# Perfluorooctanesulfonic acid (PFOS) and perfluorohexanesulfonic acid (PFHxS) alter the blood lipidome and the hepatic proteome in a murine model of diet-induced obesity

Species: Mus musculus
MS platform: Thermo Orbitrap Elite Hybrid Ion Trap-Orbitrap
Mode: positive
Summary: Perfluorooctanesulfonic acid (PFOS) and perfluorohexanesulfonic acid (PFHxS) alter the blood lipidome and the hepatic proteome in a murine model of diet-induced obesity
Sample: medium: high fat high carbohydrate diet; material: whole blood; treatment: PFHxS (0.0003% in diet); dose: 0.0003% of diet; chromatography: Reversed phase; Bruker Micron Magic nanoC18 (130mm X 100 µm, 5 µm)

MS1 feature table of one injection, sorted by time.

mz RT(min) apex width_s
787.602 40.23 6.1e3 172
799.180 40.23 5.9e3 18
638.092 40.23 5.7e3 13
1072.306 40.23 5.6e3 13
404.961 40.23 5.6e3 192
537.148 40.23 5.5e3 11
1146.324 40.23 5.5e3 18
605.136 40.23 5.3e3 26
852.247 40.23 4.9e3 18
493.049 40.23 4.9e3 18
507.083 40.23 4.8e3 18
471.097 40.23 4.4e3 54
832.239 40.23 4.3e3 26
1151.279 40.23 4.3e3 18
710.166 40.23 4.3e3 13
833.238 40.23 4.3e3 13
639.071 40.23 4.2e3 18
707.453 40.23 4.2e3 9
1077.261 40.23 3.7e3 18
1074.305 40.23 3.7e3 18
547.094 40.23 3.5e3 62
442.011 40.23 3.3e3 17
608.988 40.23 3.3e3 30
711.144 40.23 3.1e3 22
1154.280 40.23 3.0e3 17
713.107 40.23 3.0e3 17
537.165 40.23 2.6e3 18
623.614 40.23 2.6e3 18
711.126 40.23 2.5e3 18
507.066 40.23 2.5e3 22
619.133 40.23 2.4e3 78
462.948 40.23 2.4e3 21
363.022 40.23 2.0e3 44
532.118 40.23 2.0e3 75
1221.345 40.23 2.0e3 31
1021.237 40.23 1.9e3 26
441.104 40.23 1.9e3 28
698.059 40.23 1.9e3 20
711.111 40.23 1.8e3 15
681.133 40.23 1.8e3 28
577.518 40.23 1.8e3 13
659.286 40.23 1.7e3 52
502.141 40.23 1.6e3 54
355.599 40.23 1.6e3 47
460.988 40.23 1.6e3 64
355.530 40.23 1.5e3 43
421.992 40.23 1.5e3 52
721.592 40.23 1.4e3 20
628.193 40.30 2.1e4 18
554.175 40.30 2.1e4 15
505.087 40.30 1.9e4 22
639.627 40.30 1.6e4 42
464.130 40.30 9.6e3 15
401.021 40.30 8.6e3 138
465.126 40.30 6.7e3 15
369.086 40.30 5.6e3 82
619.401 40.30 5.5e3 11
448.099 40.30 5.2e3 18
565.053 40.30 5.1e3 22
491.036 40.30 4.8e3 18
522.135 40.30 4.2e3 50
478.000 40.30 4.1e3 28
710.147 40.30 4.0e3 18
575.375 40.30 3.8e3 11
433.065 40.30 3.5e3 55
531.349 40.30 3.0e3 15
634.450 40.30 2.7e3 32
595.583 40.30 2.4e3 34
683.432 40.30 2.4e3 22
360.322 40.30 2.2e3 53
355.334 40.30 2.2e3 73
367.300 40.30 2.1e3 52
727.458 40.30 2.0e3 18
354.695 40.30 1.8e3 60
355.510 40.30 1.8e3 93
355.330 40.30 1.7e3 22
354.632 40.30 1.7e3 43
420.031 40.30 1.5e3 57
403.362 40.30 1.5e3 30
355.559 40.30 1.5e3 42
661.450 40.30 1.5e3 24
355.450 40.30 1.5e3 51
367.336 40.30 1.4e3 44
355.410 40.30 1.4e3 26
354.744 40.30 1.4e3 26
354.582 40.30 1.4e3 42
355.456 40.30 1.4e3 28
355.519 40.30 1.3e3 35
604.405 40.38 2.7e3 20
560.378 40.38 2.5e3 19
565.333 40.38 2.3e3 24
521.307 40.45 2.7e3 19
477.282 40.45 2.6e3 24
389.230 40.45 2.1e3 17
457.118 40.45 8.0e2 22
595.380 40.52 5.2e3 29
433.256 40.52 3.8e3 22
573.398 40.52 2.7e3 27
617.424 40.52 2.0e3 26
590.424 40.56 2.8e3 31
415.303 40.56 1.4e3 11
355.432 40.56 1.4e3 59
551.354 40.59 8.5e3 33
529.372 40.59 3.4e3 22
419.277 40.63 1.8e4 11
507.328 40.63 1.4e4 18
463.303 40.63 1.3e4 13
425.216 40.63 8.7e3 11
375.250 40.63 7.5e3 13
441.321 40.63 4.5e3 18
546.398 40.63 3.4e3 18
485.346 40.63 2.5e3 31
397.295 40.63 2.1e3 19
502.372 40.63 2.1e3 10
410.114 40.63 1.9e3 48
411.111 40.63 1.6e3 38
354.705 40.63 1.5e3 13
472.097 40.63 1.3e3 19
458.348 40.63 1.1e3 13
531.101 40.63 1.0e3 34
496.339 40.63 9.5e2 17
355.805 40.63 8.7e2 23
373.103 40.77 1.9e4 55
409.115 40.77 8.8e3 46
432.068 40.77 3.8e3 24
354.337 40.77 3.4e3 88
354.676 40.77 2.3e3 20
354.609 40.77 2.0e3 58
802.179 40.77 2.0e3 30
672.930 40.77 1.8e3 28
523.133 40.77 1.7e3 20
355.460 40.77 1.6e3 19
908.237 40.77 1.6e3 27
1008.240 40.77 1.4e3 30
738.467 40.77 1.2e3 30
493.032 40.77 1.2e3 17
650.414 40.77 1.1e3 38
567.051 40.77 1.0e3 23
418.016 40.77 9.2e2 27
447.099 40.89 2.6e4 25
595.137 40.89 1.7e4 17
521.134 40.89 1.5e4 28
667.175 40.89 1.2e4 23
537.148 40.89 1.2e4 17
653.123 40.89 6.8e3 28
449.096 40.89 6.2e3 25
480.156 40.89 4.3e3 20
1073.305 40.89 4.0e3 19
727.142 40.89 3.0e3 28
652.194 40.89 3.0e3 19
389.112 40.89 3.0e3 25
1021.237 40.89 2.4e3 19
930.490 40.89 2.2e3 17
1220.342 40.89 2.0e3 23
1003.283 40.89 1.9e3 25
1222.343 40.89 1.9e3 23
1225.298 40.89 1.9e3 23
716.454 40.89 1.7e3 17
581.084 40.89 1.7e3 28
1228.297 40.89 1.6e3 17
728.160 40.89 1.5e3 26
694.440 40.89 1.5e3 32
656.121 40.89 1.3e3 29
567.069 40.89 1.2e3 32
929.265 40.89 1.1e3 29
355.350 40.89 1.0e3 20
1188.304 40.96 1.5e4 19
947.218 40.96 8.9e3 23
1260.325 40.96 7.7e3 19
875.197 40.96 7.3e3 23
383.141 40.96 5.9e3 17
1190.302 40.96 4.4e3 23
950.217 40.96 4.3e3 23
1153.278 40.96 4.0e3 23
800.181 40.96 3.9e3 23
1096.256 40.96 1.8e3 28
1334.343 40.96 1.6e3 25
1023.215 40.96 1.4e3 22
389.305 41.02 9.6e2 33
355.422 41.06 1.2e3 46
381.261 41.06 8.8e2 34
435.086 41.06 8.2e2 18
355.578 41.06 7.7e2 12
490.106 41.13 1.2e3 35
354.659 41.13 1.1e3 52
354.763 41.16 1.2e3 52
354.746 41.26 9.0e2 20
554.175 41.31 2.6e4 26
1072.306 41.31 4.2e3 35
453.140 41.31 4.1e3 30
355.612 41.31 2.5e3 14
354.750 41.31 2.5e3 34
784.186 41.31 2.4e3 18
679.154 41.31 2.2e3 15
1025.216 41.31 2.1e3 28
355.525 41.31 2.0e3 10
354.586 41.31 2.0e3 19
355.464 41.31 1.9e3 25
354.665 41.31 1.8e3 20
354.700 41.31 1.7e3 45
